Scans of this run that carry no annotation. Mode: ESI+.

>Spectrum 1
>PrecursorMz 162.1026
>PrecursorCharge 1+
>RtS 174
Peak m/z	Abundance
72.0450	6
79.0547	5
84.9602	19
95.9802	5
102.0552	12
102.9702	6
106.0654	8
116.0708	7
120.0810	11
121.0649	9
121.1534	6
134.0601	16
144.0655	7
144.0807	6
144.0886	6
147.0794	9
162.1025	999

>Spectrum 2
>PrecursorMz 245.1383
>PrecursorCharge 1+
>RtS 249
Peak m/z	Abundance
93.0703	388
121.1013	335
125.0964	417
145.1012	499
155.0705	398
157.1012	728
171.0805	369
171.1167	605
173.0961	486
181.0862	349
185.0960	566
185.1323	662
189.1120	611
199.0756	501
199.0965	423
199.1118	999
199.1477	733
201.1275	327
203.0705	330
203.1068	376
217.0863	713
217.1224	340
222.0917	344
227.0704	410
227.0917	355
227.1068	654
227.1278	414
245.1389	588

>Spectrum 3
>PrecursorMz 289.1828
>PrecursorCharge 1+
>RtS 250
Peak m/z	Abundance
81.0706	81
88.0763	79
93.0703	85
95.0860	82
97.0653	94
107.0858	94
121.1014	99
123.0806	82
135.1170	121
157.1013	99
159.0806	108
171.1167	79
173.0963	79
183.1172	82
197.0966	87
201.0910	125
215.0702	90
215.1067	170
229.0858	119
229.0974	116
229.1223	192
243.1014	195
243.1381	173
244.0968	80
271.0966	118
271.1085	113
271.1315	133
289.1830	999

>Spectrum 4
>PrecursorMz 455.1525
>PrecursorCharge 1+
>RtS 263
Peak m/z	Abundance
109.0649	365
215.1065	345
220.9220	793
220.9379	334
220.9583	330
285.1115	345
287.1272	330
299.1270	355
303.1222	332
313.1070	457
327.1225	411
331.1178	466
345.1333	358
355.2950	999
359.1131	403
373.1278	858
373.1644	451
377.1238	485
391.1038	460
391.1385	580
401.1229	521
409.1484	441
419.0978	401
419.1337	784
437.1093	415
437.1461	794
437.1817	378
455.1549	528

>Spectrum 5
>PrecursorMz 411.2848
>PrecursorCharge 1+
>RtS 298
Peak m/z	Abundance
203.1070	149
217.8797	153
217.8930	319
227.1060	162
245.1174	140
255.1384	136
259.0966	151
269.1175	134
273.1115	202
287.1270	199
301.1430	226
315.1231	136
319.1176	152
319.1542	150
329.1019	145
329.1386	230
333.1332	186
347.1110	225
347.1483	377
357.1330	179
365.1207	245
365.1599	161
375.1086	157
375.1438	422
393.1149	311
393.1523	364
393.2751	260
411.2856	999

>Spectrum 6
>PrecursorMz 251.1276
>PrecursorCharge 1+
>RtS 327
Peak m/z	Abundance
59.0499	45
107.0858	47
111.0444	35
121.1014	39
123.0804	35
125.0599	63
131.0855	35
135.0807	35
145.1012	70
149.0597	43
149.0963	49
159.0806	38
163.0754	40
163.1116	65
173.0960	86
175.0753	97
177.0910	63
187.1117	50
191.0701	75
191.1065	462
205.0864	61
205.1224	118
209.1172	127
215.1063	40
219.1015	423
233.0810	73
233.1171	164
251.1262	999

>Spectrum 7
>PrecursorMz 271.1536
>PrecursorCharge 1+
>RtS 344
Peak m/z	Abundance
95.0496	500
99.0444	143
121.0649	161
123.0441	110
123.0806	115
129.0547	112
133.1012	117
135.0804	116
163.0753	222
165.0911	112
175.1117	121
179.1064	106
183.1168	146
193.0860	144
193.1225	187
197.1324	106
203.1063	117
207.1380	251
217.1221	131
220.9144	162
221.1171	577
225.0906	133
225.1273	128
235.1329	275
239.0910	109
243.1377	134
253.1432	345
271.1514	999

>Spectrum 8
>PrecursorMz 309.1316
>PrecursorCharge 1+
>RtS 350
Peak m/z	Abundance
59.0499	88
109.0649	77
123.0806	88
133.1013	72
159.1169	74
161.0963	72
175.0751	67
175.1115	90
177.0908	70
187.1114	68
189.0910	96
189.1272	83
203.1065	171
217.0860	84
217.1221	137
231.1015	143
231.1376	108
245.1173	162
245.1535	104
249.1124	126
263.1282	169
263.1641	153
273.1111	80
273.1478	87
291.1224	180
291.1367	86
291.1590	209
309.1313	999

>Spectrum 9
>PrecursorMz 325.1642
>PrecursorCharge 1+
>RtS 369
Peak m/z	Abundance
99.0444	207
123.0806	252
133.1013	230
135.0804	224
173.0962	199
187.1111	201
191.1070	224
201.0907	201
217.9318	267
217.9453	347
219.1016	265
219.1378	202
229.1225	296
233.1176	260
233.1536	197
247.1330	260
261.1128	280
261.1484	358
265.1068	229
265.1434	234
275.1274	228
279.1223	414
279.1591	232
289.1062	211
289.1426	318
307.1172	288
307.1536	999
325.1627	962

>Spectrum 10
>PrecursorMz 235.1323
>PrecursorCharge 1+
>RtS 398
Peak m/z	Abundance
95.0860	42
107.0859	34
111.0445	32
119.0857	40
121.0648	26
121.1013	26
133.1009	31
145.1011	26
147.0805	25
147.1168	45
157.1012	35
161.0961	52
161.1326	29
171.1168	28
175.0754	86
175.1118	97
177.0910	28
179.1064	31
189.0910	56
189.1273	77
193.0865	31
193.1224	61
199.1116	28
207.1380	36
217.0864	43
217.1221	109
220.9193	40
235.1311	999

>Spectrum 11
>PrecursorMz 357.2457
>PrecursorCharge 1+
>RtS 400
Peak m/z	Abundance
57.0706	999
81.0704	577
93.0702	504
95.0860	551
107.0858	558
109.1014	681
123.0803	502
127.1118	895
133.1013	597
135.0804	563
145.1011	530
149.0960	582
177.0907	622
179.1430	743
225.1269	490
251.1426	519
255.1382	581
269.1531	591
277.2157	729
283.1327	620
295.2264	960
297.1483	499
311.1273	784
311.1642	791
311.2003	598
339.1591	846
339.1958	536
357.2431	664

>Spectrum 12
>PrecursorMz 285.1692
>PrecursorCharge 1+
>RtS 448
Peak m/z	Abundance
69.0705	200
93.0704	115
97.0653	142
105.0702	139
111.0444	141
111.0807	482
135.1167	173
137.0598	116
143.0702	361
151.0751	149
157.1015	115
161.1324	120
171.1167	219
175.0963	223
189.1273	259
199.1112	187
207.1379	627
217.0992	489
217.1221	458
225.1486	121
235.1327	999
239.1421	133
244.2631	171
249.1482	134
253.1432	979
267.1372	133
267.1587	139
285.1675	542

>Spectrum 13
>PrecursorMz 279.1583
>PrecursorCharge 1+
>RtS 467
Peak m/z	Abundance
95.0860	57
107.0857	38
109.1014	49
119.0856	40
121.0649	42
121.1012	43
131.0856	41
135.0803	45
149.0959	42
159.1169	54
163.0750	47
173.1325	47
177.0907	42
201.1272	59
205.1222	37
215.1428	51
219.1021	62
219.1378	111
220.9213	77
233.1167	41
233.1530	88
243.1377	54
247.1325	51
251.1639	43
261.1128	54
261.1484	306
261.1844	38
279.1570	999

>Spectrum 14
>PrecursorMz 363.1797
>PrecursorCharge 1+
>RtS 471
Peak m/z	Abundance
81.0704	100
95.0859	89
107.0859	81
121.1012	81
123.0805	67
135.0804	80
149.0963	79
159.0803	66
159.1166	80
175.1115	80
177.0909	83
185.1326	65
239.1430	79
243.1375	84
257.1533	122
267.1375	74
271.1691	112
281.1534	63
285.1484	145
299.1638	183
303.1595	140
317.1747	250
327.1588	188
331.1530	82
345.1328	82
345.1692	390
345.2049	136
363.1783	999

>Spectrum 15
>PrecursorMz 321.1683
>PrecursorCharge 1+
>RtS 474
Peak m/z	Abundance
93.0703	37
95.0858	34
97.0650	38
107.0858	43
119.0856	39
133.1012	55
135.0805	40
145.1009	43
157.1010	39
161.0959	33
171.1165	36
173.1325	64
201.1272	38
215.1065	40
215.1427	51
229.1221	41
229.1584	44
243.1379	67
247.1692	39
257.1538	59
261.1484	74
275.1270	45
275.1642	96
275.1998	34
285.1482	57
303.1589	159
303.1962	71
321.1675	999

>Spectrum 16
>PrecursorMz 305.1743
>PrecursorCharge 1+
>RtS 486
Peak m/z	Abundance
107.0857	61
109.0649	59
119.0855	52
121.1012	51
135.0802	56
145.1009	53
157.1012	58
159.1169	52
161.0961	56
185.1323	58
189.1271	60
199.1119	71
199.1479	69
205.1224	56
217.1221	62
220.9197	53
220.9374	59
227.1063	60
227.1434	72
231.1379	51
245.1165	56
245.1539	111
259.1692	129
269.1533	91
273.1476	50
287.1272	97
287.1638	259
305.1732	999

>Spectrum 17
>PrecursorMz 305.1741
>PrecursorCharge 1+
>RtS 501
Peak m/z	Abundance
99.0444	63
107.0857	69
109.0652	85
119.0856	62
123.0805	70
133.1011	62
145.1011	68
161.0959	65
171.1165	66
173.1324	62
185.1324	68
189.0907	74
203.1064	78
217.1223	65
227.1432	85
231.1380	71
241.1582	67
245.1172	93
245.1534	152
256.1619	126
259.1327	78
259.1692	159
269.1533	74
277.1791	64
287.1271	69
287.1638	255
287.2003	79
305.1734	999

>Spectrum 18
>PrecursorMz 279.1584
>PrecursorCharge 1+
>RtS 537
Peak m/z	Abundance
57.0705	24
81.0704	49
85.0652	29
93.0702	27
95.0860	56
107.0856	24
109.1013	42
119.0855	29
121.1013	34
123.0804	30
123.1169	24
133.1010	33
135.1167	30
149.0962	33
159.1167	27
187.1114	22
191.1063	24
219.1012	30
219.1376	128
220.0118	39
220.0255	22
233.1532	36
247.1328	33
251.0464	51
251.1642	59
261.1483	87
261.1847	53
279.1568	999

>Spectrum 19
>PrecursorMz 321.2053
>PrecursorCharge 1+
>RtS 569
Peak m/z	Abundance
81.0705	29
93.0702	26
95.0860	43
97.0289	64
107.0860	36
109.1015	45
119.0856	28
121.1013	33
123.0804	24
133.1011	23
135.0804	31
135.1167	27
145.1011	24
159.1167	23
163.0753	44
163.1116	26
191.1065	96
191.1429	111
205.1224	47
219.1380	228
243.1747	25
247.1690	26
261.1850	56
271.1691	30
275.2003	24
289.1797	254
303.1945	59
321.2045	999

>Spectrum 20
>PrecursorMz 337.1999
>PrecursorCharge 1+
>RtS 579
Peak m/z	Abundance
67.0549	44
81.0705	124
85.0652	44
93.0704	75
95.0496	58
95.0860	101
105.0703	47
107.0858	80
109.0652	91
109.1015	97
111.0808	46
119.0857	59
121.1013	58
123.0805	64
133.1011	48
135.1170	54
137.0962	45
149.1323	55
220.9301	63
259.1689	53
275.2347	49
287.1643	104
301.2162	61
305.1743	93
305.2113	97
319.1900	114
319.2255	128
337.1985	999

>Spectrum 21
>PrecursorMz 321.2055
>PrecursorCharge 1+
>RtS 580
Peak m/z	Abundance
81.0705	21
95.0860	24
97.0288	74
107.0858	20
109.1014	23
119.0856	17
121.1014	17
123.0805	16
129.0547	17
133.1011	14
135.1167	17
137.0961	16
145.1011	15
151.1116	16
163.1114	20
175.1479	13
177.1275	15
191.1429	104
193.1583	18
216.8115	52
219.1378	259
261.1849	19
271.1690	19
275.2006	19
289.1797	98
303.1950	24
303.2309	21
321.2044	999

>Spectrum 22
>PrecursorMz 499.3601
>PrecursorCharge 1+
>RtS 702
Peak m/z	Abundance
81.0704	9
82.0347	10
83.0860	13
83.9060	11
95.0859	17
97.1016	13
107.0858	11
124.0357	14
174.8320	11
277.0790	12
301.6844	24
375.0605	10
413.4048	12
463.3026	33
483.7921	12
499.3608	999

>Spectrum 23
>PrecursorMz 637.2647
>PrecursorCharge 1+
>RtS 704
Peak m/z	Abundance
491.2445	270
501.2287	122
535.2341	92
550.2570	999
563.2283	63
637.2653	640

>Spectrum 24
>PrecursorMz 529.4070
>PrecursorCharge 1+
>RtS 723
Peak m/z	Abundance
122.0066	22
155.0002	24
198.1483	38
221.0014	113
221.0188	61
221.0302	75
221.0404	57
221.0502	33
529.4071	999

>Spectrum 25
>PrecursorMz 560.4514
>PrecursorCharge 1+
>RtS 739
Peak m/z	Abundance
214.7635	999
313.2737	50
545.1978	51

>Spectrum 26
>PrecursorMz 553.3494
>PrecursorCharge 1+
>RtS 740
Peak m/z	Abundance
62.0350	44
147.0391	43
220.9925	93
221.0085	252
221.0228	81
221.0332	115
221.0433	94
313.1815	84
364.3371	46
517.3503	60
517.3870	66
553.3474	999

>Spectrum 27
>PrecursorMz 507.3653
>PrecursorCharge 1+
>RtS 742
Peak m/z	Abundance
79.9022	16
86.0205	14
106.8930	17
123.9616	14
195.0993	18
215.8477	307
337.8593	14
342.0421	13
361.7297	15
462.1432	16
500.4716	14
505.1180	16
507.3658	999

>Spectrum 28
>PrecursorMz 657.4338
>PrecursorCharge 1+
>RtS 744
Peak m/z	Abundance
59.8930	14
70.0688	17
113.8613	16
117.9985	15
280.8455	17
288.8108	17
313.2731	27
330.1862	16
345.1666	261
374.9174	23
401.1937	77
427.2047	17
486.9812	20
533.8284	17
546.2501	16
560.0899	19
657.4305	999

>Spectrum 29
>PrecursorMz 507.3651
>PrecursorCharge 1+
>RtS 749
Peak m/z	Abundance
68.0967	9
80.0423	9
91.8883	10
150.9893	9
195.0995	16
215.0575	130
215.0707	142
237.0158	9
255.9180	10
413.4002	11
413.8699	10
466.3391	13
507.3651	999

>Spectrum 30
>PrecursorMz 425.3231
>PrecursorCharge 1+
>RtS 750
Peak m/z	Abundance
384.1504	9
425.3231	999

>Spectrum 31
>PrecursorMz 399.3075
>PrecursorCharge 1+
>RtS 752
Peak m/z	Abundance
59.9263	10
81.1167	11
197.0860	11
203.8292	11
215.1076	182
215.1209	127
236.8049	11
266.7141	12
358.1495	22
392.0896	13
399.3075	999

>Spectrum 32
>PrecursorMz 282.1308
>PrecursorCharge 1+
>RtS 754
Peak m/z	Abundance
215.5285	155
215.5415	27
282.1309	999

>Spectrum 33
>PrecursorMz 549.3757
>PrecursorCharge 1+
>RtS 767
Peak m/z	Abundance
68.9702	25
150.8419	28
173.0331	28
198.1242	27
220.9953	35
221.0184	41
221.0264	48
221.0375	154
221.0480	39
237.1099	120
282.0906	25
293.1353	45
313.2751	33
318.8441	27
435.2564	31
447.2207	30
521.2922	88
549.3762	999

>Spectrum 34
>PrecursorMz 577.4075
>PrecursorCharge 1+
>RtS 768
Peak m/z	Abundance
71.8978	31
96.1258	33
220.9971	33
221.0154	91
221.0218	91
221.0337	173
221.0446	47
273.2694	31
389.2386	34
465.7863	34
509.2661	34
577.4073	999

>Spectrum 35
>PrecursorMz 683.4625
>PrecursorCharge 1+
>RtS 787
Peak m/z	Abundance
218.9082	332
335.2185	118
507.3658	478
547.3971	332
645.4692	66
647.4849	999

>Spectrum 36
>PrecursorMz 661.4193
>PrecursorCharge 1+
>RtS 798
Peak m/z	Abundance
301.7052	80
313.1764	159
625.3850	50
625.4435	999
661.4163	99

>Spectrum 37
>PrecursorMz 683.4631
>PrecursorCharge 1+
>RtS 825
Peak m/z	Abundance
92.0807	54
124.8813	55
137.9450	60
246.8984	69
301.6826	240
311.8387	70
335.2190	204
462.5055	64
472.0394	70
501.1761	60
507.3655	106
521.3828	122
533.3796	215
618.6447	64
629.4728	72
645.4647	66
647.4850	999
683.4634	538

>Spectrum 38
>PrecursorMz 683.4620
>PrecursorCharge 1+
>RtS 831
Peak m/z	Abundance
62.0916	43
79.0433	47
80.8757	48
214.8414	193
214.8544	999
301.6826	76
335.2195	119
374.8162	53
521.3819	49
533.3821	170
629.4767	54
647.4857	701
683.4632	537

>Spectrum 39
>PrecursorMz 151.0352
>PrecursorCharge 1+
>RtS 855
Peak m/z	Abundance
77.9993	138
87.0045	708
96.0097	63
100.0248	177
105.0037	70
110.0203	999
113.9639	219
118.0351	55
123.0405	66
128.0193	492
131.9743	109
146.0298	95
151.0352	263

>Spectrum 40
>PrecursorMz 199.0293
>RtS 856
Peak m/z	Abundance
97.0080	118
106.9923	411
125.0026	999
130.0080	149
148.0184	279
158.0028	844
176.0134	624
199.0293	114

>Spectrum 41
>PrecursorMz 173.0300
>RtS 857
Peak m/z	Abundance
99.0037	54
122.0194	381
132.0036	181
145.0352	110
149.9403	108
150.0141	999
173.0301	413

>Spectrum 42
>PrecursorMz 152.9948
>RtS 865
Peak m/z	Abundance
70.9424	193
70.9585	161
79.9972	53
88.9528	115
88.9689	107
89.0024	507
98.0076	255
111.9686	656
111.9847	191
112.0182	999
117.9597	71
121.0233	43
129.9790	310
129.9949	52
130.0169	42
135.9701	44
140.9754	51
152.9949	193

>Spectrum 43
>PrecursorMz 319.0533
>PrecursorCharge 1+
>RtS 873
Peak m/z	Abundance
213.9847	61
218.9141	111
231.9949	999
250.0054	810
255.0108	491
273.0214	199
278.0268	107

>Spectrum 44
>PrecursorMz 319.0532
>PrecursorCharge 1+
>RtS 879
Peak m/z	Abundance
213.9845	105
219.8926	211
231.9950	999
250.0056	826
255.0109	435
273.0215	187
273.1487	49
278.0272	47
296.0707	43

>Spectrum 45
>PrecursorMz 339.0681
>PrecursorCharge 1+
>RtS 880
Peak m/z	Abundance
84.9602	710
102.9706	157
120.9811	70
270.0471	41
288.0574	274
298.0410	180
306.0677	102
315.8858	57
316.0523	999
334.0632	231
339.0685	105

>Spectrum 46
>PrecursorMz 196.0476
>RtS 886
Peak m/z	Abundance
57.0706	369
72.9377	92
83.9304	47
90.9481	62
113.9640	999
119.9511	67
125.9644	59
126.9722	49
131.9510	62
131.9743	601
140.9513	45
143.9749	52
145.0007	48
149.9614	158
154.9664	40
154.9902	78
164.0708	44
167.9719	76
172.9774	217

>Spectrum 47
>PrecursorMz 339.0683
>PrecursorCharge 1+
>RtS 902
Peak m/z	Abundance
84.9603	638
102.9706	133
105.0703	59
120.9811	47
121.1012	41
124.0126	41
220.1658	355
275.1270	54
275.1446	45
288.0566	202
298.0424	185
306.0677	113
316.0524	999
334.0627	244

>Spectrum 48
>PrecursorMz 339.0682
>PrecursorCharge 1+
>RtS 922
Peak m/z	Abundance
63.0439	40
82.8887	43
84.9603	658
102.9707	186
111.9406	48
251.2372	44
288.0573	328
298.0424	153
306.0688	117
315.8843	56
316.0523	999
321.1329	47
321.1700	58
334.0623	283

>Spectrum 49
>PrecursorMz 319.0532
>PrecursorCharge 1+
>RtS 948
Peak m/z	Abundance
57.0706	61
60.0722	51
105.1238	52
108.9104	45
141.1537	42
159.0429	48
220.1487	64
220.1615	437
224.9364	64
231.9951	999
234.9740	58
250.0053	653
255.0105	324
273.0214	149
273.1493	88
291.8686	54
296.0705	71
301.1440	70

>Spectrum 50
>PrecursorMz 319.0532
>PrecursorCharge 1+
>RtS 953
Peak m/z	Abundance
55.9856	47
86.9715	45
220.9683	45
231.9950	999
250.0054	589
251.9220	55
255.0108	354
273.0223	146
273.1484	74
296.0725	57
305.8594	48
313.9168	54

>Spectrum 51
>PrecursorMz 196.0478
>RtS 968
Peak m/z	Abundance
57.0706	578
72.9378	131
83.9304	48
90.9482	86
102.9487	53
113.9639	999
119.9513	71
125.9643	103
126.9723	64
131.9511	101
131.9743	619
136.0754	53
140.9514	49
143.9749	64
144.9825	52
145.0008	86
149.9616	210
154.9901	66
164.0705	65
167.9722	66
172.9525	41
172.9775	246
177.9676	77
178.1230	44
190.9880	72

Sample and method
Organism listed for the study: Synechococcus and Environmental
Instrument: Q-Exactive HF
Preparation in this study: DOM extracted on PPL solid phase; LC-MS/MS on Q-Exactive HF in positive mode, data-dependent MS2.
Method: Q-Exactive HF, positive mode, MS2
Project: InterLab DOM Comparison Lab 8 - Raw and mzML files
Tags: InterLab DOM Samples
Accession: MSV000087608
